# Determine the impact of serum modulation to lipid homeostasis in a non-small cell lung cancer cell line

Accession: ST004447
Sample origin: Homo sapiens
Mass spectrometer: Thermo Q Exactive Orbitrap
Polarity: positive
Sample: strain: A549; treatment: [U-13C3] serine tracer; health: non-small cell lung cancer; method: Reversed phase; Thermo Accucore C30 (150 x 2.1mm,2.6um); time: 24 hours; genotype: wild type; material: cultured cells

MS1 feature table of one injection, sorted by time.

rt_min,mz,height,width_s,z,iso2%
20.66,1237.123,1.8e5,5,1,-
20.66,623.561,1.7e5,5,-,-
20.66,726.625,1.1e5,13,-,-
20.66,1268.097,1.1e5,4,-,-
20.66,827.672,1.1e5,19,-,-
20.66,1226.085,8.7e4,5,1,-
20.66,324.238,8.1e4,46,-,-
20.66,635.501,5.0e5,6,1,-
20.66,668.620,2.4e5,7,1,-
20.66,1132.043,1.7e5,5,1,-
20.66,1127.088,1.6e5,3,1,-
20.66,643.608,1.6e5,6,-,-
20.66,760.619,1.3e5,19,-,-
20.66,620.654,8.8e4,2,-,-
20.67,482.953,9.9e4,4,-,-
20.67,439.378,9.5e4,5,-,-
20.67,596.329,8.7e4,95,-,-
20.68,800.653,5.7e5,20,-,-
20.68,995.330,2.4e5,5,1,55
20.68,994.330,2.3e5,5,-,-
20.68,826.669,2.2e5,32,-,-
20.68,1274.192,2.1e5,4,1,37
20.68,1232.181,1.7e5,4,1,-
20.68,700.730,1.3e5,5,-,-
20.68,1300.206,1.2e5,3,1,-
20.68,572.307,8.6e4,44,-,-
20.68,888.444,8.5e4,3,-,-
20.68,271.312,8.5e4,3,-,-
20.69,636.656,2.5e5,6,-,-
20.69,619.651,1.5e5,6,-,-
20.70,830.662,2.0e5,23,1,-
20.70,676.647,1.9e5,6,-,-
20.70,693.628,1.7e5,5,1,-
20.70,578.570,1.4e5,18,-,-
20.70,838.713,1.1e5,5,-,-
20.70,840.720,1.0e5,5,-,-
20.71,482.154,9.2e4,20,-,-
20.71,586.337,8.5e4,42,-,-
20.72,1181.326,7.7e4,4,-,-
20.73,801.657,2.0e5,22,-,-
20.73,1157.348,1.2e5,5,1,-
20.73,674.608,1.0e5,9,-,-
20.73,1169.337,9.7e4,5,1,103
20.73,1179.327,8.5e4,3,-,-
20.73,1113.287,8.4e4,5,-,-
20.74,828.650,1.6e5,8,1,-
20.74,1156.345,9.7e4,4,-,-
20.75,504.497,9.0e4,18,-,-
20.77,733.554,1.8e5,69,-,-
20.77,940.855,1.5e5,8,1,-
20.77,822.827,9.9e4,15,1,-
20.77,526.519,8.4e4,9,-,-
20.77,661.538,8.4e4,18,-,-
20.78,945.811,1.3e5,6,-,-
20.78,538.287,8.3e4,30,-,-
20.79,952.275,3.5e5,5,2,-
20.79,634.642,1.0e5,5,-,-
20.79,520.396,8.3e4,4,-,-
20.80,906.848,7.8e4,6,-,-
20.81,624.620,5.3e5,5,1,-
20.81,604.603,3.5e5,7,1,-
20.81,794.688,3.4e5,6,1,76
20.81,607.613,1.4e5,6,-,-
20.81,632.636,1.0e5,4,-,-
20.82,644.595,3.1e5,8,1,61
20.82,606.610,2.1e5,5,-,-
20.82,563.534,1.2e5,49,-,-
20.82,558.545,7.7e4,6,-,-
20.83,830.663,1.2e5,8,-,-
20.86,830.709,1.2e5,5,-,-
20.88,503.494,2.2e5,25,-,-
20.88,832.719,1.1e5,4,-,-
20.89,805.709,2.6e5,11,1,-
20.89,522.561,1.3e5,5,-,-
20.89,537.536,1.3e5,96,-,-
20.90,733.557,1.2e5,8,-,-
20.90,636.629,9.3e4,4,-,-
20.91,863.698,1.2e5,15,1,-
20.92,852.648,2.0e5,6,-,-
20.92,866.661,1.9e5,13,1,-
20.92,620.577,1.6e5,5,-,-
20.92,918.693,1.4e5,15,-,-
20.92,557.409,8.8e4,50,-,-
20.93,854.656,2.8e5,6,1,-
20.93,898.717,1.6e5,14,-,-
20.93,938.837,1.5e5,5,1,-
20.93,897.646,1.1e5,13,-,-
20.93,322.185,9.9e4,265,-,-
20.93,854.697,8.3e4,5,-,-
20.94,776.653,4.1e5,13,1,-
20.95,920.711,3.3e5,13,-,-
20.95,651.649,3.0e5,6,-,-
20.95,650.646,3.0e5,5,-,-
20.95,674.633,2.7e5,5,1,-
20.95,892.677,2.3e5,13,1,-
20.95,1068.349,2.0e5,6,1,87
20.95,853.653,1.8e5,8,-,-
20.95,919.698,9.4e4,10,-,-
20.96,670.611,4.9e5,5,1,-
20.96,630.618,4.7e5,6,1,24
20.96,895.641,2.0e5,10,1,-
20.96,762.596,1.0e5,23,-,-
20.96,1245.358,9.9e4,5,1,-
20.96,673.631,9.2e4,3,-,-
20.96,267.090,8.6e4,18,-,-
20.96,745.595,8.1e4,3,-,-
20.97,897.714,4.2e5,20,-,-
20.97,989.283,4.0e5,5,-,-
20.97,873.704,1.4e5,13,-,-
20.97,803.638,1.3e5,19,-,-
20.97,922.661,1.2e5,14,-,-
20.97,1230.365,1.1e5,5,1,-
20.97,685.436,9.5e4,119,-,-
20.97,1292.311,8.9e4,6,-,-
20.97,1187.308,8.7e4,4,-,-
20.97,1243.359,8.5e4,3,-,-
20.97,633.628,7.9e4,5,-,-
20.98,846.686,4.3e5,15,1,-
20.98,921.713,2.7e5,10,-,-
20.98,778.801,2.5e5,7,1,-
20.98,329.157,1.0e5,230,-,-
20.98,878.700,9.6e4,15,-,-
20.99,804.640,2.9e5,16,1,-
20.99,804.675,1.7e5,13,-,-
20.99,814.688,1.4e5,12,-,-
20.99,477.464,1.2e5,36,-,-
20.99,841.694,1.0e5,8,-,-
20.99,527.504,7.8e4,75,-,-
21.00,818.664,4.3e5,19,1,-
21.00,628.587,1.9e5,5,-,-
21.00,802.634,1.7e5,17,-,-
21.00,637.624,1.5e5,5,-,-
21.00,654.603,1.3e5,10,-,-
21.00,1244.362,1.1e5,3,-,-
21.00,493.481,8.8e4,24,-,-
21.01,534.544,1.6e5,26,-,-
21.01,569.550,1.2e5,6,-,-
21.01,638.628,1.2e5,6,-,-
21.01,497.259,8.3e4,17,-,-
21.01,570.544,8.1e4,14,-,-
21.01,762.601,8.1e4,17,-,-
21.01,509.475,4.9e5,152,-,-
21.01,591.533,1.1e5,5,-,-
21.02,768.671,4.9e5,9,1,-
21.02,591.564,1.4e5,52,-,-
21.02,662.644,1.2e5,5,1,70
21.02,906.673,9.0e4,27,-,-
21.02,334.186,8.0e4,112,-,-
21.03,624.629,2.3e5,7,-,-
21.03,625.632,1.7e5,6,-,-
21.04,626.636,4.9e5,5,1,-
21.04,661.538,1.1e5,8,-,-
21.05,648.615,8.5e4,3,-,-
21.06,894.695,1.9e5,16,1,-
21.06,533.528,7.8e4,9,-,-
21.07,823.676,9.9e4,25,-,-
21.10,533.541,4.1e5,30,-,-
21.10,1026.292,3.1e5,5,-,-
21.10,393.297,8.8e4,85,-,-
21.11,650.635,2.0e5,6,-,-
21.11,822.673,1.8e5,24,-,-
21.11,828.722,8.6e4,8,-,-
21.12,526.501,2.2e5,109,-,-
21.12,826.713,9.4e4,5,-,-
21.13,666.640,4.8e5,6,1,61
21.13,748.791,2.7e5,7,1,-
21.13,660.618,1.3e5,5,-,-
21.13,746.521,8.1e4,11,-,-
21.13,908.791,7.8e4,5,-,-
21.14,638.636,3.1e5,6,1,-
21.14,621.629,1.9e5,7,1,-
21.14,688.621,1.8e5,5,1,75
21.14,620.624,1.1e5,6,-,-
21.15,283.263,2.2e5,7,-,-
21.15,561.486,2.2e5,7,1,-
21.15,618.618,1.8e5,8,-,-
21.15,610.596,8.1e4,27,-,-
21.16,636.629,4.4e5,6,1,-
21.16,658.611,2.0e5,5,1,-
21.16,786.636,9.6e4,10,-,-
21.16,540.534,7.8e4,16,-,-
21.17,1142.367,1.7e5,6,1,84
21.18,619.621,1.0e5,6,-,-
21.18,1319.383,1.0e5,4,1,-
21.18,1304.383,9.7e4,3,1,-
21.18,219.195,8.7e4,215,-,-
21.19,339.289,1.7e5,6,-,-
21.21,817.655,3.4e5,6,-,-
21.21,624.592,1.8e5,7,1,-
21.21,1307.383,8.9e4,4,-,-
21.21,1318.382,8.2e4,4,-,-
21.21,629.549,8.2e4,6,-,-
21.22,630.332,1.4e5,71,-,-
21.22,357.147,8.8e4,20,-,-
21.22,598.576,8.3e4,6,-,-
21.22,268.978,8.3e4,25,-,-
21.23,878.705,1.2e5,6,1,-
21.23,922.725,9.0e4,33,-,-
21.24,1063.302,2.8e5,5,-,-
21.24,856.724,2.5e5,6,1,46
21.24,517.509,1.7e5,21,1,-
21.24,267.090,7.8e4,103,-,-
21.25,321.315,8.0e4,27,-,-
21.26,1063.803,6.0e5,5,2,-
21.27,821.729,2.1e5,12,-,-
21.27,634.650,9.5e4,4,1,-
21.28,694.634,3.7e5,9,1,-
21.28,885.713,1.5e5,20,-,-
21.28,880.760,8.4e4,9,-,-
21.29,934.880,9.6e4,6,-,-
21.30,587.585,1.4e5,5,1,-
21.30,652.651,8.7e4,6,-,-
21.31,689.568,1.3e5,8,-,-
21.31,663.532,1.2e5,7,-,-
21.31,856.678,9.6e4,7,-,-
21.32,341.305,4.4e5,7,1,-
21.32,673.574,3.0e5,11,-,-
21.32,884.710,2.4e5,20,-,-
21.32,572.523,1.7e5,8,-,-
21.32,633.582,1.0e5,9,-,-
21.33,678.666,3.0e5,6,1,-
21.33,658.651,8.5e4,5,-,-
21.34,676.660,2.3e5,6,1,-
21.34,369.336,1.8e5,6,-,-
21.34,1188.105,1.3e5,4,1,-
21.34,859.698,1.2e5,27,-,-
21.34,864.874,1.1e5,14,-,-
21.34,1230.114,9.5e4,2,1,-
21.34,1184.152,9.4e4,2,-,-
21.35,628.624,2.4e5,5,1,-
21.35,609.582,2.3e5,8,-,-
21.35,830.719,2.2e5,13,-,-
21.35,631.563,2.1e5,8,1,-
21.35,621.522,2.0e5,6,-,-
21.35,674.577,1.4e5,10,-,-
21.35,854.700,1.2e5,27,-,-
21.35,660.654,1.2e5,5,-,-
21.36,626.608,2.7e5,9,1,-
21.36,700.648,1.1e5,6,-,-
21.36,608.634,1.0e5,4,-,-
21.36,638.644,9.5e4,6,-,-
21.37,640.651,1.8e5,5,-,-
21.38,491.374,8.1e4,17,-,-
21.38,831.722,2.8e5,15,1,-
21.38,1216.385,1.4e5,5,1,108
21.38,724.660,8.6e4,4,-,-
21.39,829.716,3.6e5,18,-,-
21.39,1100.311,2.6e5,5,2,-
21.39,842.736,1.2e5,6,1,-
21.39,1380.402,1.2e5,4,-,-
21.39,1393.398,8.0e4,3,1,-
21.39,1336.345,7.9e4,5,-,-
21.40,788.895,1.2e5,5,-,-
21.41,840.728,1.6e5,5,-,-
21.41,523.490,8.5e4,78,-,-
21.41,712.680,8.1e4,8,-,-
21.42,322.177,8.3e4,5,-,-
21.43,854.651,1.1e5,7,-,-
21.44,832.670,5.0e5,8,1,13
21.44,830.663,2.8e5,8,1,-
21.44,698.644,1.4e5,6,-,-
21.45,614.624,8.4e4,3,-,-
21.45,1324.269,8.4e4,3,1,101
21.45,855.703,8.4e4,19,-,-
21.46,858.694,1.9e5,29,-,-
21.46,616.630,1.5e5,5,1,-
21.46,690.606,1.3e5,6,1,-
21.46,688.599,1.0e5,5,-,-
21.46,697.708,8.9e4,4,-,-
21.50,820.848,1.6e5,9,1,-
21.50,829.689,9.6e4,25,-,-
21.50,491.374,8.0e4,30,-,-
21.51,1137.821,5.1e5,6,2,-
21.51,605.598,2.1e5,18,1,-
21.52,390.111,7.8e4,101,-,-
21.53,1137.320,2.1e5,6,-,-
21.55,737.572,2.1e5,6,1,-
21.56,716.622,2.6e5,5,1,-
21.56,800.716,1.4e5,4,1,-
21.56,425.311,7.9e4,37,-,-
21.56,757.649,7.9e4,5,-,-
21.57,737.552,4.9e5,6,1,-
21.57,477.464,7.9e4,77,-,-
21.58,1290.403,1.1e5,5,1,-
21.58,615.450,8.0e4,181,-,-
21.59,702.594,2.4e5,7,1,-
21.59,554.551,1.3e5,10,-,-
21.59,920.709,1.2e5,28,-,-
21.59,676.661,1.1e5,5,-,-
21.61,838.692,8.7e4,6,-,-
21.62,796.702,4.1e5,9,1,-
21.64,1174.329,1.7e5,5,-,-
21.64,801.659,9.7e4,7,-,-
21.64,586.540,9.2e4,35,-,-
21.66,1174.829,4.0e5,6,2,-
21.66,790.837,2.1e5,9,1,-
21.67,505.496,1.2e5,63,-,-
21.68,675.646,1.6e5,5,-,-
21.68,674.644,1.2e5,5,-,-
21.70,831.703,1.4e5,24,-,-
21.70,1390.974,1.1e5,13,1,-
21.71,538.509,1.4e5,71,-,-
21.71,696.686,1.1e5,11,1,-
21.72,531.525,2.0e5,25,-,-
21.73,845.738,2.4e5,19,-,-
21.74,562.577,1.0e5,32,-,-
21.75,1211.338,1.5e5,5,-,-
21.75,846.740,1.1e5,18,-,-
21.75,648.655,1.1e5,5,-,-
21.75,946.726,9.3e4,16,-,-
21.76,666.667,3.0e5,5,1,-
21.76,688.649,1.3e5,5,1,-
21.77,1211.840,3.7e5,5,2,-
21.77,843.731,3.5e5,16,1,-
21.77,664.660,2.4e5,6,1,-
21.77,1365.423,9.9e4,6,1,96
21.78,537.507,4.1e5,115,-,-
21.80,561.573,2.5e5,30,-,-
21.81,554.534,2.2e5,102,1,-
21.81,894.693,1.3e5,26,1,-
21.81,924.741,8.7e4,35,-,-
21.82,830.700,2.7e5,26,-,-
21.82,804.684,9.4e4,28,-,-
21.83,423.383,1.0e5,5,-,-
21.83,661.613,8.6e4,5,-,-
21.85,612.592,7.9e4,16,-,-
21.86,589.517,4.0e5,6,1,-
21.86,311.294,2.1e5,8,-,-
21.86,283.263,1.8e5,8,-,-
21.86,702.609,1.5e5,8,-,-
21.87,722.666,5.8e5,8,1,11
21.87,874.717,3.1e5,28,1,-
21.87,922.726,2.0e5,19,-,-
21.87,727.621,2.0e5,8,1,-
21.87,495.459,9.3e4,181,-,-
21.87,942.741,8.3e4,16,-,-
21.89,1248.349,1.7e5,4,2,-
21.91,848.701,1.1e5,21,-,-
21.92,966.754,3.4e5,8,1,26
21.92,940.739,2.1e5,6,1,-
21.92,923.730,1.3e5,19,-,-
21.93,717.600,1.4e5,12,1,-
21.94,738.661,9.5e4,11,-,-
21.96,675.590,1.3e5,8,1,-
21.96,842.707,1.0e5,6,-,-
21.97,611.597,2.7e5,6,-,-
21.98,633.579,1.6e5,6,1,-
21.99,882.733,5.9e5,6,1,23
21.99,670.634,3.2e5,8,1,-
21.99,636.666,2.1e5,6,1,-
21.99,887.689,1.1e5,5,1,-
21.99,666.676,7.9e4,5,-,-
22.00,628.624,1.4e5,6,1,-
22.00,1285.356,1.3e5,6,2,-
22.00,668.682,1.0e5,6,-,-
22.01,862.895,1.0e5,13,1,-
22.02,600.557,1.6e5,9,1,-
22.03,842.725,1.9e5,4,-,-
22.04,860.702,1.6e5,9,1,-
22.06,858.695,1.3e5,8,1,-
22.06,912.741,9.0e4,25,-,-
22.09,679.679,2.4e5,5,-,-
22.09,702.663,1.7e5,6,1,-
22.09,700.658,1.2e5,5,1,-
22.09,660.664,1.0e5,5,1,-
22.09,579.515,8.9e4,123,-,-
22.10,680.682,4.8e5,5,1,-
22.11,678.676,3.1e5,6,-,-
22.12,662.672,1.6e5,6,-,-
22.13,942.753,1.6e5,8,1,36
22.13,545.540,1.2e5,22,-,-
22.13,1322.367,9.7e4,4,2,-
22.16,710.665,8.7e4,5,-,-
22.17,486.457,5.1e5,6,1,-
22.17,785.738,4.0e5,6,1,-
22.17,522.561,1.2e5,6,-,-
22.17,761.657,8.0e4,3,-,-
22.18,756.701,4.8e5,6,-,-
22.18,500.472,4.8e5,5,1,-
22.18,778.636,4.5e5,6,1,-
22.18,730.685,2.5e5,5,-,-
22.18,752.621,2.1e5,6,1,-
22.18,726.660,1.0e5,10,-,-
22.18,301.058,8.6e4,20,-,-
22.19,832.884,1.4e5,9,1,-
22.19,871.677,1.2e5,8,-,-
22.19,845.662,8.0e4,5,-,-
22.20,633.629,1.5e5,19,-,-
22.21,840.707,4.6e5,5,1,-
22.21,924.741,8.0e4,20,-,-
22.22,892.739,5.6e5,10,1,-
22.22,886.726,1.8e5,28,-,-
22.22,861.754,1.3e5,6,1,-
22.22,453.238,9.8e4,32,-,-
22.22,1359.376,9.2e4,4,2,-
22.24,539.522,8.5e4,130,-,-
22.28,968.770,2.1e5,15,1,-
22.28,680.691,9.2e4,8,-,-
22.29,768.707,1.7e5,10,1,-
22.29,856.720,1.3e5,21,1,-
